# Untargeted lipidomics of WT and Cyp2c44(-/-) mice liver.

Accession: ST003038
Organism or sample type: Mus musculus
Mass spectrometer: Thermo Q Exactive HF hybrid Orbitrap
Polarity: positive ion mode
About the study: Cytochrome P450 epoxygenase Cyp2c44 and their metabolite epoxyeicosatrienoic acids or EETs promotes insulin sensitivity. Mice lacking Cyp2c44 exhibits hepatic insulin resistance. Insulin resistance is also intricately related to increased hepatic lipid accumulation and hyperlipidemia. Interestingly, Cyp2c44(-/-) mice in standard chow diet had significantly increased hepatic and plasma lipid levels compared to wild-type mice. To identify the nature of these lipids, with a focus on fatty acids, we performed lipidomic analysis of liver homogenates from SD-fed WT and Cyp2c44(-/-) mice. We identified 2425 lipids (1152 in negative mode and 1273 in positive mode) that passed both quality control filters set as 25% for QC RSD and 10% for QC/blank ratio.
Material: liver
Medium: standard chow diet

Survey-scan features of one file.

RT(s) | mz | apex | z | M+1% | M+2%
533 | 835.6057 | 2.1e6 | - | - | -
533 | 539.4452 | 2.1e6 | 1 | 42 | -
533 | 1552.1286 | 2.0e6 | - | - | -
533 | 698.5717 | 1.9e6 | 1 | 49 | -
533 | 708.5777 | 1.8e6 | - | - | -
533 | 203.1792 | 1.7e6 | - | - | -
533 | 1565.1342 | 1.6e6 | - | - | -
533 | 777.6483 | 1.6e6 | 1 | 45 | -
533 | 361.2731 | 1.4e6 | - | - | -
533 | 1387.0728 | 1.3e6 | 1 | 107 | -
533 | 891.6656 | 1.3e6 | - | - | -
533 | 283.2052 | 1.1e6 | - | - | -
533 | 1548.1271 | 9.9e5 | - | - | -
534 | 732.5552 | 6.8e6 | 1 | 48 | -
534 | 1208.0231 | 4.8e6 | - | - | -
534 | 1146.9617 | 4.5e6 | - | - | -
534 | 672.5564 | 4.0e6 | 1 | 41 | -
534 | 872.6524 | 2.0e6 | - | - | -
534 | 600.4979 | 1.9e6 | - | - | -
534 | 552.5339 | 1.9e6 | - | - | -
534 | 876.6471 | 1.8e6 | 1 | 63 | -
534 | 1396.0841 | 1.4e6 | - | - | -
534 | 1590.1628 | 1.2e6 | - | - | -
534 | 209.6602 | 1.2e6 | - | - | -
534 | 754.6179 | 1.1e6 | - | - | -
535 | 1540.1630 | 5.2e6 | - | - | -
535 | 567.4765 | 4.7e6 | 1 | 40 | -
535 | 1542.1757 | 4.1e6 | 1 | 46 | -
535 | 1558.1760 | 3.9e6 | 1 | 84 | -
535 | 549.4651 | 1.9e6 | 1 | 34 | -
535 | 1567.1795 | 1.7e6 | - | - | -
535 | 1532.1543 | 1.6e6 | 1 | 75 | -
535 | 209.6540 | 1.6e6 | - | - | -
535 | 549.4871 | 1.4e6 | - | - | -
535 | 1509.1956 | 1.2e6 | - | - | -
535 | 775.6361 | 1.2e6 | - | - | -
535 | 417.3356 | 1.1e6 | - | - | -
536 | 702.5437 | 7.4e6 | 1 | 37 | -
536 | 846.6389 | 5.5e6 | 1 | 56 | -
536 | 789.5518 | 3.3e6 | - | - | -
536 | 742.6115 | 3.0e6 | 1 | 36 | -
536 | 311.2576 | 2.7e6 | - | - | -
536 | 1584.1900 | 2.6e6 | 1 | 106 | -
536 | 1490.1484 | 1.7e6 | - | - | -
536 | 780.6323 | 1.6e6 | 1 | 62 | -
536 | 558.5094 | 1.5e6 | - | - | -
537 | 1209.0337 | 6.7e6 | 1 | 84 | 41
537 | 1183.0202 | 5.4e6 | 1 | 86 | 35
537 | 1407.1353 | 4.7e6 | 1 | 96 | 50
537 | 874.6704 | 2.9e6 | 1 | 77 | -
537 | 1177.0262 | 1.7e6 | 1 | 74 | -
537 | 1516.1638 | 1.7e6 | 1 | 80 | -
537 | 1329.0697 | 1.2e6 | - | - | -
537 | 1525.1926 | 1.1e6 | - | - | -
537 | 728.5595 | 4.9e6 | 1 | 52 | -
537 | 1381.1199 | 3.7e6 | 1 | 90 | 44
537 | 641.5126 | 1.1e6 | - | - | -
538 | 593.5135 | 9.5e6 | 1 | 34 | -
538 | 636.8502 | 3.0e6 | - | - | -
538 | 263.2367 | 2.6e6 | - | - | -
538 | 636.2479 | 2.3e6 | - | - | -
538 | 704.5579 | 2.1e6 | 1 | 39 | -
538 | 203.6540 | 2.0e6 | - | - | -
538 | 203.6601 | 1.6e6 | - | - | -
538 | 1355.1051 | 1.3e6 | 1 | 87 | -
538 | 1433.1530 | 1.2e6 | 1 | 117 | -
538 | 815.5464 | 1.1e6 | - | - | -
538 | 203.9049 | 1.0e6 | - | - | -
538 | 203.9108 | 8.7e5 | - | - | -
539 | 1573.2592 | 1.4e6 | 1 | 88 | -
539 | 615.4971 | 1.3e6 | - | - | -
539 | 202.9131 | 1.2e6 | - | - | -
539 | 817.6795 | 1.1e6 | 1 | 57 | -
539 | 202.9190 | 9.3e5 | - | - | -
540 | 730.5755 | 5.3e6 | 1 | 48 | -
540 | 538.5184 | 4.7e6 | 1 | 33 | -
540 | 676.5289 | 3.0e6 | 1 | 44 | -
540 | 734.6066 | 2.9e6 | 1 | 53 | -
540 | 830.6064 | 2.4e6 | 1 | 59 | 28
540 | 1560.1888 | 1.5e6 | - | - | -
540 | 747.6386 | 1.5e6 | - | - | -
540 | 1150.9959 | 1.3e6 | 1 | 105 | -
540 | 1206.7910 | 1.2e6 | 1 | 98 | -
540 | 818.5942 | 1.1e6 | - | - | -
540 | 766.5745 | 9.2e5 | - | - | -
541 | 1505.1973 | 4.1e6 | 1 | 105 | -
541 | 1531.2120 | 3.9e6 | 1 | 88 | 48
541 | 852.6444 | 3.7e6 | 1 | 57 | -
541 | 1492.1282 | 2.6e6 | 1 | 93 | -
541 | 1557.2296 | 2.0e6 | 1 | 89 | -
541 | 674.5731 | 1.7e6 | 1 | 47 | -
541 | 917.6838 | 1.4e6 | - | - | -
541 | 784.6282 | 1.2e6 | - | - | -
541 | 1501.9410 | 1.2e6 | 1 | 81 | -
542 | 648.5566 | 8.7e6 | 1 | 46 | -
542 | 618.5823 | 8.3e6 | 1 | 43 | 9
542 | 822.6384 | 6.6e6 | 1 | 56 | -
542 | 670.5782 | 2.5e6 | - | - | -
542 | 1518.1444 | 1.9e6 | 1 | 87 | -
542 | 758.2238 | 1.6e6 | 1 | 76 | 56
542 | 720.7237 | 1.3e6 | 1 | 60 | -
542 | 1544.1584 | 1.0e6 | - | - | -
542 | 738.7337 | 9.7e5 | - | - | -
542 | 700.5633 | 9.5e5 | - | - | -
542 | 644.5619 | 9.2e6 | 1 | 44 | -
542 | 850.6697 | 9.1e6 | 1 | 63 | -
542 | 644.5980 | 7.4e6 | 1 | 43 | 12
542 | 548.5388 | 5.7e6 | 1 | 35 | -
542 | 555.4769 | 4.8e6 | 1 | 49 | -
542 | 764.6412 | 4.1e6 | 1 | 47 | -
542 | 876.6856 | 2.3e6 | 1 | 44 | -
542 | 1180.8722 | 1.8e6 | 1 | 63 | -
542 | 669.5462 | 1.8e6 | - | - | -
542 | 790.6606 | 1.6e6 | 1 | 68 | -
542 | 764.7493 | 1.3e6 | 1 | 51 | -
542 | 257.2262 | 9.6e5 | - | - | -
542 | 874.7154 | 9.1e5 | 1 | 68 | -
543 | 756.6356 | 6.0e6 | 1 | 45 | 12
543 | 926.7460 | 4.5e6 | - | - | -
543 | 811.6061 | 4.4e6 | - | - | -
543 | 950.7447 | 3.1e6 | 1 | 77 | -
543 | 900.7317 | 3.1e6 | 1 | 66 | -
543 | 734.7396 | 2.7e6 | 1 | 54 | -
543 | 1046.7872 | 2.5e6 | 1 | 63 | -
543 | 976.7601 | 2.3e6 | 1 | 62 | -
543 | 782.6520 | 2.2e6 | 1 | 66 | -
543 | 574.5550 | 1.9e6 | 1 | 58 | -
543 | 854.6620 | 1.9e6 | 1 | 66 | -
543 | 794.6444 | 1.8e6 | 1 | 44 | -
543 | 537.4656 | 1.8e6 | 1 | 44 | -
543 | 918.7405 | 1.7e6 | 1 | 61 | -
543 | 961.7618 | 1.5e6 | - | - | -
543 | 1062.7832 | 1.2e6 | 1 | 73 | -
543 | 942.7379 | 1.2e6 | - | - | -
543 | 858.6806 | 1.1e6 | - | - | -
544 | 798.6000 | 7.9e6 | 1 | 56 | -
544 | 944.7557 | 2.9e6 | 1 | 63 | -
544 | 722.5932 | 2.5e6 | 1 | 49 | -
544 | 369.3511 | 1.7e6 | 1 | 35 | -
544 | 970.7694 | 1.7e6 | - | - | -
544 | 618.5468 | 1.7e6 | - | - | -
544 | 589.5190 | 1.1e6 | - | - | -
544 | 904.5927 | 9.7e5 | - | - | -
544 | 671.5600 | 8.6e5 | - | - | -
545 | 892.6786 | 8.8e6 | 1 | 53 | 18
545 | 782.6058 | 8.6e6 | 1 | 39 | -
545 | 696.5778 | 7.7e6 | 1 | 49 | 17
545 | 746.6062 | 4.3e6 | 1 | 50 | -
545 | 834.6012 | 3.7e6 | 1 | 56 | -
545 | 567.4765 | 2.6e6 | - | - | -
545 | 808.6662 | 2.5e6 | 1 | 67 | -
545 | 736.6121 | 1.4e6 | 1 | 47 | -
545 | 549.4651 | 1.2e6 | - | - | -
545 | 704.5834 | 1.2e6 | - | - | -
545 | 200.1641 | 1.1e6 | - | - | -
545 | 584.5605 | 9.9e5 | - | - | -
545 | 200.1700 | 9.4e5 | - | - | -
545 | 987.7685 | 9.0e5 | - | - | -
545 | 1098.9413 | 6.2e6 | 1 | 88 | 35
545 | 763.6620 | 2.7e6 | - | - | -
545 | 834.6797 | 2.4e6 | 1 | 65 | -
545 | 968.7535 | 1.9e6 | 1 | 66 | -
545 | 584.5026 | 1.5e6 | 1 | 53 | -
545 | 1208.9031 | 1.4e6 | 1 | 82 | -
545 | 1069.7923 | 1.3e6 | - | - | -
545 | 809.5875 | 1.1e6 | - | - | -
545 | 327.2892 | 9.4e5 | - | - | -
546 | 1043.7796 | 3.4e6 | 1 | 73 | 28
546 | 848.6177 | 3.1e6 | 1 | 53 | -
546 | 710.5950 | 2.9e6 | 1 | 54 | -
546 | 694.7070 | 2.2e6 | 1 | 57 | -
546 | 808.6191 | 2.1e6 | 1 | 51 | -
546 | 738.5906 | 1.8e6 | - | - | -
546 | 984.7488 | 1.4e6 | 1 | 67 | -
546 | 1026.7537 | 1.3e6 | - | - | -
546 | 672.5926 | 1.1e6 | - | - | -
547 | 664.6969 | 9.1e6 | 1 | 54 | -
547 | 606.5825 | 6.3e6 | 1 | 40 | -
547 | 632.5991 | 5.9e6 | - | - | -
547 | 646.5782 | 5.8e6 | 1 | 44 | -
547 | 920.7565 | 5.1e6 | 1 | 62 | -
547 | 568.5658 | 5.1e6 | 1 | 34 | -
547 | 744.6264 | 4.1e6 | 1 | 50 | -
547 | 803.6668 | 3.8e6 | 1 | 60 | -
547 | 1203.0256 | 3.5e6 | 1 | 94 | 53
547 | 764.5234 | 3.4e6 | 1 | 58 | -
547 | 972.7358 | 3.2e6 | - | - | -
547 | 927.7491 | 2.8e6 | - | - | -
547 | 960.7620 | 2.7e6 | - | - | -
547 | 910.7504 | 2.7e6 | - | - | -
547 | 946.7700 | 2.4e6 | 1 | 64 | -
547 | 756.5914 | 1.8e6 | - | - | -
547 | 627.5367 | 1.8e6 | - | - | -
547 | 645.6537 | 1.6e6 | - | - | -
547 | 724.6100 | 1.6e6 | 1 | 74 | -
547 | 986.7654 | 1.5e6 | - | - | -
547 | 958.7483 | 1.4e6 | 1 | 76 | -
547 | 628.5384 | 1.3e6 | - | - | -
547 | 204.1580 | 1.1e6 | - | - | -
547 | 924.7849 | 1.1e6 | - | - | -
547 | 988.7777 | 1.0e6 | - | - | -
547 | 974.7428 | 1.0e6 | - | - | -
547 | 754.6549 | 1.0e6 | - | - | -
547 | 643.4868 | 9.7e5 | - | - | -
547 | 318.1908 | 9.3e5 | - | - | -
548 | 930.7771 | 8.3e6 | 1 | 62 | 21
548 | 269.2261 | 6.9e6 | 1 | 24 | -
548 | 928.7610 | 5.7e6 | 1 | 65 | -
548 | 952.7596 | 5.2e6 | 1 | 75 | -
548 | 202.2161 | 3.4e6 | - | - | -
548 | 878.7433 | 3.3e6 | 1 | 72 | -
548 | 876.7288 | 2.9e6 | 1 | 56 | -
548 | 361.2735 | 2.8e6 | - | - | -
548 | 738.6263 | 2.8e6 | - | - | -
548 | 770.6470 | 2.3e6 | 1 | 51 | -
548 | 792.7815 | 2.3e6 | 1 | 57 | -
548 | 978.7745 | 2.2e6 | 1 | 77 | -
548 | 287.2365 | 2.1e6 | - | - | -
548 | 620.5615 | 2.0e6 | - | - | -
548 | 700.5894 | 2.0e6 | - | - | -
548 | 719.6134 | 1.6e6 | - | - | -
548 | 971.7726 | 1.3e6 | - | - | -
548 | 692.5805 | 1.3e6 | - | - | -
548 | 902.7017 | 1.1e6 | - | - | -
548 | 752.6408 | 1.1e6 | - | - | -
548 | 963.7716 | 1.0e6 | - | - | -
548 | 909.7388 | 1.0e6 | - | - | -
548 | 1028.7711 | 8.9e5 | - | - | -
549 | 1283.1082 | 8.3e6 | - | - | -
549 | 580.5664 | 7.4e6 | 1 | 33 | -
549 | 1257.0920 | 7.4e6 | - | - | -
549 | 732.5904 | 4.4e6 | 1 | 51 | -
549 | 1285.1156 | 4.0e6 | - | - | -
549 | 1179.0229 | 3.5e6 | 1 | 90 | -
549 | 1239.0808 | 2.0e6 | - | - | -
549 | 946.7189 | 1.7e6 | - | - | -
549 | 629.5515 | 1.4e6 | - | - | -
549 | 762.7727 | 1.1e6 | - | - | -
550 | 595.5297 | 8.0e6 | 1 | 37 | -
550 | 551.4814 | 6.7e6 | 1 | 34 | -
550 | 621.5442 | 6.4e6 | 1 | 43 | -
550 | 1153.0114 | 3.9e6 | - | - | -
550 | 551.5025 | 1.7e6 | - | - | -
551 | 203.4171 | 8.5e6 | 2 | 15 | -
551 | 203.4232 | 8.0e6 | 2 | 15 | -
551 | 819.6948 | 7.5e6 | 1 | 51 | 17
551 | 814.5979 | 4.7e6 | - | - | -
551 | 203.6739 | 4.4e6 | - | - | -
551 | 203.6678 | 4.3e6 | - | - | -
551 | 839.7006 | 1.6e6 | 1 | 81 | -
552 | 800.6182 | 2.2e6 | - | - | -
553 | 554.5503 | 9.3e6 | 1 | 35 | 7
553 | 774.6030 | 8.9e6 | 1 | 42 | 15
553 | 1561.2569 | 2.4e6 | - | - | -
553 | 830.6601 | 2.3e6 | - | - | -
554 | 628.6033 | 3.8e6 | 1 | 51 | -
554 | 810.6839 | 3.7e6 | 1 | 54 | -
554 | 787.5352 | 3.4e6 | - | - | -
554 | 676.5873 | 3.3e6 | 1 | 55 | -
554 | 1045.7934 | 2.2e6 | 1 | 62 | -
554 | 918.6924 | 2.0e6 | 1 | 60 | -
554 | 566.5500 | 1.9e6 | - | - | -
554 | 748.5878 | 1.8e6 | - | - | -
554 | 804.6500 | 1.5e6 | 1 | 77 | -
554 | 1408.2610 | 1.4e6 | - | - | -
554 | 809.6522 | 1.3e6 | - | - | -
554 | 300.9922 | 1.2e6 | - | - | -
555 | 576.5709 | 8.2e6 | 1 | 42 | -
555 | 902.7456 | 7.8e6 | - | - | -
555 | 714.6043 | 5.8e6 | 1 | 50 | -
555 | 672.5933 | 3.9e6 | 1 | 49 | -
555 | 1588.3452 | 2.8e6 | 1 | 112 | 66
555 | 856.6775 | 2.5e6 | 1 | 52 | -
555 | 852.6841 | 2.3e6 | - | - | -
555 | 771.6380 | 2.1e6 | 1 | 49 | -
555 | 1019.7771 | 1.8e6 | 1 | 88 | -
555 | 766.6586 | 1.7e6 | - | - | -
555 | 859.7268 | 1.5e6 | - | - | -
555 | 776.7884 | 1.3e6 | 1 | 63 | -
555 | 1028.7717 | 1.0e6 | - | - | -
556 | 285.2210 | 8.3e6 | 1 | 20 | -
556 | 760.5860 | 6.1e6 | 1 | 45 | -
556 | 680.5833 | 3.9e6 | 1 | 48 | -
556 | 952.7600 | 3.7e6 | - | - | -
556 | 811.6051 | 2.9e6 | - | - | -
556 | 718.5987 | 2.6e6 | 1 | 38 | -
556 | 922.7703 | 2.5e6 | 1 | 53 | -
556 | 448.3496 | 2.2e6 | - | - | -
556 | 706.5998 | 2.1e6 | - | - | -
556 | 783.5751 | 2.0e6 | 1 | 73 | -
556 | 1071.8110 | 2.0e6 | 1 | 57 | 29
556 | 831.7009 | 1.9e6 | 1 | 79 | -
556 | 854.6964 | 1.8e6 | - | - | -
556 | 678.6042 | 1.6e6 | - | - | -
556 | 835.6040 | 1.3e6 | - | - | -
556 | 756.6159 | 1.1e6 | 1 | 52 | -
556 | 948.7828 | 1.0e6 | - | - | -
556 | 638.6070 | 8.8e5 | - | - | -
557 | 692.5813 | 1.1e6 | - | - | -
557 | 600.5557 | 1.1e6 | - | - | -
558 | 894.6945 | 7.7e6 | 1 | 59 | 22
558 | 200.4171 | 7.3e6 | 2 | 13 | -
558 | 200.4231 | 6.2e6 | - | - | -
558 | 200.6678 | 3.6e6 | - | - | -
558 | 200.6738 | 3.2e6 | - | - | -
558 | 716.6184 | 1.8e6 | 1 | 51 | -
558 | 736.7561 | 1.4e6 | 1 | 58 | -
559 | 666.6391 | 7.2e6 | 1 | 47 | 11
559 | 758.6074 | 2.4e6 | - | - | -
559 | 788.6127 | 1.7e6 | - | - | -
559 | 823.6684 | 1.3e6 | - | - | -
559 | 1021.7937 | 1.3e6 | 1 | 78 | -
559 | 1058.8622 | 9.5e5 | 1 | 95 | -
559 | 995.7788 | 8.8e5 | - | - | -
559 | 616.6032 | 8.7e6 | 1 | 46 | 8
559 | 706.7444 | 6.9e6 | 1 | 54 | -
559 | 910.7504 | 6.9e6 | 1 | 59 | -
559 | 760.6234 | 5.7e6 | 1 | 50 | -
559 | 596.5976 | 5.0e6 | 1 | 39 | -
559 | 884.7355 | 4.4e6 | 1 | 59 | -
559 | 768.5556 | 2.2e6 | 1 | 57 | -
559 | 974.7506 | 2.1e6 | 1 | 59 | 40
559 | 1176.8551 | 2.0e6 | - | - | -
559 | 980.7931 | 1.7e6 | 1 | 56 | -
559 | 792.5555 | 1.7e6 | 1 | 61 | -
559 | 908.7339 | 1.7e6 | 1 | 52 | -
559 | 1030.7851 | 1.7e6 | 1 | 49 | -
559 | 834.8284 | 1.4e6 | 1 | 44 | -
559 | 1014.7970 | 1.3e6 | 1 | 78 | -
559 | 687.7030 | 1.3e6 | - | - | -
559 | 984.7627 | 1.2e6 | - | - | -
559 | 765.5258 | 1.2e6 | 1 | 72 | -
559 | 738.6211 | 1.1e6 | - | - | -
559 | 674.6084 | 1.1e6 | - | - | -
559 | 660.6295 | 1.0e6 | - | - | -
559 | 867.7080 | 9.9e5 | - | - | -
559 | 996.7870 | 9.6e5 | - | - | -
559 | 311.2215 | 9.0e5 | - | - | -
559 | 979.7782 | 8.9e5 | - | - | -
559 | 872.7385 | 8.7e5 | - | - | -
560 | 770.6307 | 9.3e6 | 1 | 59 | -
560 | 698.6092 | 8.5e6 | 1 | 50 | 13
560 | 862.7509 | 6.7e6 | 1 | 57 | -
560 | 551.4814 | 5.9e6 | 1 | 42 | -
560 | 934.7511 | 5.7e6 | 1 | 75 | -
560 | 720.6157 | 5.6e6 | 1 | 49 | 23
560 | 786.6029 | 5.4e6 | - | - | -
560 | 586.5189 | 5.4e6 | 1 | 34 | -
560 | 880.7598 | 5.2e6 | 1 | 49 | 17
560 | 903.7492 | 4.6e6 | - | - | -
560 | 369.3511 | 4.6e6 | 1 | 25 | -
560 | 962.7786 | 4.6e6 | - | - | -
560 | 954.7752 | 4.4e6 | 1 | 63 | -
560 | 960.7656 | 4.4e6 | 1 | 60 | -
560 | 202.2161 | 4.3e6 | - | - | -
560 | 878.7452 | 4.2e6 | 1 | 88 | -
560 | 956.7906 | 3.9e6 | 1 | 49 | -
560 | 853.7295 | 3.7e6 | 1 | 57 | -
560 | 1047.8092 | 2.6e6 | 1 | 71 | -
560 | 759.6393 | 2.2e6 | - | - | -
560 | 631.5653 | 2.1e6 | - | - | -
560 | 953.7631 | 2.1e6 | - | - | -
560 | 796.6481 | 2.0e6 | 1 | 60 | -
560 | 986.7753 | 1.8e6 | 1 | 44 | -
560 | 648.5943 | 1.7e6 | - | - | -
560 | 367.3206 | 1.7e6 | - | - | -
560 | 804.8178 | 1.5e6 | 1 | 45 | -
560 | 828.6450 | 1.5e6 | - | - | -
560 | 997.7938 | 1.5e6 | 1 | 78 | 48
560 | 663.4540 | 1.4e6 | - | - | -
560 | 982.8075 | 1.3e6 | 1 | 43 | -
560 | 575.5040 | 1.2e6 | - | - | -
560 | 971.7750 | 1.1e6 | 1 | 83 | -
560 | 898.7521 | 1.0e6 | - | - | -
560 | 959.8101 | 9.8e5 | - | - | -
560 | 874.7501 | 8.9e5 | - | - | -
561 | 605.5493 | 4.3e6 | 1 | 45 | 16
561 | 339.2889 | 4.1e6 | 1 | 23 | -
561 | 847.7285 | 3.4e6 | 1 | 59 | 21
561 | 341.3046 | 3.1e6 | - | - | -
561 | 732.6144 | 1.7e6 | - | - | -
561 | 635.5448 | 1.0e6 | - | - | -
562 | 598.5769 | 1.3e6 | - | - | -
562 | 803.6372 | 1.1e6 | - | - | -
562 | 581.5499 | 9.2e5 | - | - | -
563 | 203.9274 | 7.8e6 | 2 | 13 | -
563 | 204.1719 | 5.5e6 | - | - | -
563 | 204.1781 | 4.0e6 | - | - | -
563 | 837.6791 | 1.5e6 | - | - | -
564 | 1465.3249 | 4.2e6 | - | - | -
565 | 856.7128 | 1.4e6 | 1 | 44 | -
565 | 726.6392 | 1.3e6 | - | - | -
565 | 842.6684 | 1.2e6 | - | - | -
566 | 784.6461 | 4.6e6 | 1 | 53 | -
566 | 773.6526 | 4.1e6 | 1 | 42 | -
566 | 708.6157 | 3.2e6 | 1 | 53 | 18
566 | 860.7368 | 2.9e6 | - | - | -
566 | 654.6401 | 2.6e6 | 1 | 55 | -
566 | 869.7261 | 2.6e6 | 1 | 55 | -
566 | 1014.7549 | 2.6e6 | 1 | 71 | -
